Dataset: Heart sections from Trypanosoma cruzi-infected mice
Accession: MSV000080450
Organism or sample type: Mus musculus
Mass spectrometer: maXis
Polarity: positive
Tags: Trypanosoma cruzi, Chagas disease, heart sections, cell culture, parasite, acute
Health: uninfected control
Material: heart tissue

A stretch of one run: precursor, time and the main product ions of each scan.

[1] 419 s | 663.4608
{91.0576, 6.0%}
{95.0861, 2.9%}
{105.0725, 3.8%}
{147.1175, 39.8%}
{148.1199, 5.1%}
{251.0499, 42.6%}
{252.0532, 10.2%}
{289.1054, 2.8%}
{307.1112, 6.6%}
{308.1184, 2.9%}
{327.0830, 100.0%}
{328.0829, 18.9%}
{329.0918, 3.2%}
{363.1734, 3.5%}
{383.0947, 3.0%}
{383.1435, 86.6%}
{384.1466, 9.9%}
{439.2092, 83.5%}
{440.2100, 18.9%}
{441.2062, 4.7%}
{495.2734, 83.0%}
{496.2749, 31.5%}
{551.3342, 33.0%}
{552.3378, 16.8%}
{553.3492, 4.3%}
{607.3982, 20.4%}
{608.3956, 5.3%}
{663.4594, 5.3%}

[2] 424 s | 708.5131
{91.0535, 6.8%}
{105.0702, 4.0%}
{147.1177, 16.2%}
{148.1228, 2.3%}
{184.0740, 3.0%}
{251.0478, 41.8%}
{252.0545, 3.9%}
{307.1094, 11.0%}
{327.0799, 100.0%}
{328.0832, 21.3%}
{383.1423, 83.4%}
{384.1465, 17.9%}
{385.1503, 3.6%}
{439.2039, 79.8%}
{440.2091, 24.1%}
{441.2134, 2.4%}
{495.2673, 90.3%}
{496.2709, 27.5%}
{497.2773, 4.4%}
{551.3314, 45.2%}
{552.3340, 13.4%}
{607.3931, 40.4%}
{608.3991, 13.6%}
{609.4009, 2.8%}
{663.4539, 22.7%}
{664.4576, 11.7%}
{665.4653, 2.8%}
{708.5130, 10.6%}

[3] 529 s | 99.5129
{84.9419, 4.3%}
{88.0013, 5.1%}
{89.0023, 7.4%}
{92.9477, 5.8%}
{97.0092, 100.0%}

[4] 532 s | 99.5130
{74.9393, 17.7%}
{76.9331, 3.5%}
{87.0038, 10.7%}
{88.0055, 27.9%}
{92.9516, 4.8%}
{93.9555, 3.0%}
{96.0124, 13.2%}
{97.0102, 100.0%}
{98.0078, 7.2%}

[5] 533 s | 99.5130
{87.0070, 29.8%}
{88.0055, 6.0%}
{88.0496, 5.6%}
{88.9995, 8.9%}
{90.9464, 15.9%}
{92.9519, 5.0%}
{92.9858, 3.7%}
{93.9556, 7.4%}
{94.0093, 7.0%}
{96.0071, 30.6%}
{97.0103, 100.0%}

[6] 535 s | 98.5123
{78.0042, 14.3%}
{84.0005, 8.7%}
{85.9852, 4.7%}
{86.1129, 6.2%}
{87.0034, 58.1%}
{88.0042, 13.7%}
{89.0031, 15.5%}
{90.9488, 24.2%}
{93.0051, 8.1%}
{96.0107, 100.0%}
{97.0089, 10.2%}

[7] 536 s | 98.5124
{74.9384, 15.2%}
{87.0045, 95.2%}
{87.9165, 6.0%}
{88.9525, 13.8%}
{90.9478, 25.1%}
{93.9252, 2.9%}
{96.0086, 100.0%}
{96.0698, 8.7%}
{97.0078, 26.6%}

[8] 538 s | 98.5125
{78.0003, 10.1%}
{87.0047, 100.0%}
{88.9540, 10.8%}
{89.9378, 9.2%}
{89.9912, 9.4%}
{90.9473, 49.0%}
{92.9485, 4.6%}
{96.0103, 72.1%}
{97.0103, 23.6%}

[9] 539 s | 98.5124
{84.0034, 9.3%}
{87.0049, 83.7%}
{88.0060, 7.8%}
{90.9480, 46.0%}
{92.9472, 7.0%}
{93.0086, 24.8%}
{95.1327, 3.5%}
{96.0099, 100.0%}
{96.0754, 8.5%}
{97.0079, 19.0%}

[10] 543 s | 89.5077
{75.4960, 57.8%}
{77.9985, 100.0%}
{83.5062, 40.8%}
{84.4834, 49.3%}
{84.5011, 63.4%}
{87.0043, 95.8%}

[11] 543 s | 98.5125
{81.9371, 3.4%}
{84.0001, 2.6%}
{86.0073, 4.8%}
{87.0045, 100.0%}
{88.0037, 9.1%}
{88.9520, 3.0%}
{90.9483, 46.6%}
{93.0105, 1.9%}
{93.9539, 3.3%}
{96.0096, 89.6%}
{96.0730, 2.2%}
{97.0111, 7.1%}

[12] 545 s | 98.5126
{74.9388, 7.3%}
{75.9980, 4.4%}
{77.9990, 4.5%}
{87.0043, 71.9%}
{90.9476, 54.9%}
{96.0095, 100.0%}
{97.0116, 5.2%}

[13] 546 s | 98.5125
{77.9977, 6.3%}
{81.9403, 4.2%}
{84.0055, 6.2%}
{86.0010, 5.5%}
{87.0051, 100.0%}
{88.0049, 4.6%}
{90.9471, 40.2%}
{94.0060, 7.4%}
{95.9668, 5.9%}
{96.0096, 62.9%}
{97.0125, 14.3%}

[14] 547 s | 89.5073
{75.6187, 11.9%}
{82.9392, 17.6%}
{84.4884, 34.0%}
{84.5022, 100.0%}
{85.0020, 26.4%}
{85.4911, 18.2%}
{87.0025, 62.9%}
{87.6983, 23.3%}

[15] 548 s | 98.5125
{84.9436, 2.7%}
{86.0036, 6.0%}
{87.0041, 79.6%}
{88.8601, 2.4%}
{89.9645, 7.1%}
{90.0199, 2.7%}
{90.9477, 64.6%}
{92.9491, 4.5%}
{95.0128, 4.8%}
{96.0099, 100.0%}
{97.0109, 5.7%}

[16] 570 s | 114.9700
{74.9367, 7.2%}
{86.0228, 15.4%}
{86.0726, 10.1%}
{90.9464, 100.0%}
{92.9476, 14.4%}
{100.9433, 13.1%}
{101.0035, 6.5%}
{108.9587, 60.4%}
